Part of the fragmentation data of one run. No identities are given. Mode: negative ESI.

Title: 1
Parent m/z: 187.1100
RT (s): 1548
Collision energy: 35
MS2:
72.9617,3
130.0165,100
143.0356,42

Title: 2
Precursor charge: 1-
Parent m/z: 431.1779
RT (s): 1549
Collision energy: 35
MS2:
282.1547,7
300.1291,10
343.3522,7
386.2237,5
387.3616,5
395.2550,11
396.2901,4
400.3146,20
401.3703,4
412.4227,18
413.2235,100
414.3896,3

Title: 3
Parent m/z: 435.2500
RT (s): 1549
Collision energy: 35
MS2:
171.1221,4
201.1146,6
267.2080,5
348.3213,9
391.3403,2
405.2296,100
416.2848,3
417.2276,11

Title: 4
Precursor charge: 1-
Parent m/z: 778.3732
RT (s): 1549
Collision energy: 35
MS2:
408.4127,3
585.4294,23
628.3859,3
629.3709,16
646.5558,2
647.4338,10
660.3572,5
673.4374,7
690.3663,7
691.4852,17
704.5314,16
716.3593,7
734.3965,100
748.4343,20
760.2865,23

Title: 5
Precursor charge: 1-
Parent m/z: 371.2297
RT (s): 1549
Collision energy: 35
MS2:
126.9321,27
128.0202,4
145.0969,22
171.0621,3
184.1419,3
223.1668,3
225.1410,100
242.2055,2
309.2990,5
327.3364,29
341.2535,10
353.1897,48

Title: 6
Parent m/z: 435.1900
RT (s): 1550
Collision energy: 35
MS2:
171.0658,4
201.0226,5
267.2591,5
348.2458,10
373.3107,2
405.2221,100
416.1580,4
417.3222,12

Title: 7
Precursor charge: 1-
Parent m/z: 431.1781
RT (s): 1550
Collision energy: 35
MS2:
282.1598,6
300.2165,8
343.1602,5
368.3678,2
386.2569,4
387.2607,6
395.2776,7
396.2707,5
400.2688,15
401.2719,4
412.4629,13
413.2057,100
414.3253,3

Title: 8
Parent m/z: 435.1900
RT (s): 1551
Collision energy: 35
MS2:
171.0205,5
201.1810,5
267.2208,6
348.2168,10
373.1903,4
391.3197,3
405.2729,100
416.4690,5
417.3547,13

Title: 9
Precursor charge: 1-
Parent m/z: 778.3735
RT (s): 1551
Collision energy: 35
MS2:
585.4109,20
628.6082,4
629.4657,10
645.4944,2
647.4236,6
660.4001,5
673.3807,5
690.3840,10
691.3705,16
704.4316,15
716.5226,5
734.3917,100
748.4207,21
759.7917,6
760.4255,30

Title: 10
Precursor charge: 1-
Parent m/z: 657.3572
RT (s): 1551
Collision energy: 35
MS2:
242.1902,2
356.3531,2
357.3922,5
413.4441,11
414.4659,15
510.2784,5
524.4114,4
525.3369,5
542.4871,19
552.5150,2
595.4867,3
612.4706,3
613.4772,6
621.3266,2
622.4349,3
627.4274,4
638.4272,12
639.4091,100
640.4606,11

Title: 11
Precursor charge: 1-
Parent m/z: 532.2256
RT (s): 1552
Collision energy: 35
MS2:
470.2637,2
487.4075,4
488.3386,2
496.2659,4
501.3207,3
513.4780,16
514.2980,100

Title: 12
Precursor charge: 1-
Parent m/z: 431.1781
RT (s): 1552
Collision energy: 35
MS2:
202.1323,2
282.0890,6
300.1333,10
315.2160,2
343.3231,5
368.3183,2
386.2819,5
387.3310,5
395.2379,10
396.3535,4
400.2870,17
401.3582,5
412.5063,19
413.2690,100
414.3929,3

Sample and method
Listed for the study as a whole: food metagenome, blank sample
MS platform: LTQ-FT (Thermo Fisher Scientific)
Sample: food: Natto; organism: food metagenome
Dataset: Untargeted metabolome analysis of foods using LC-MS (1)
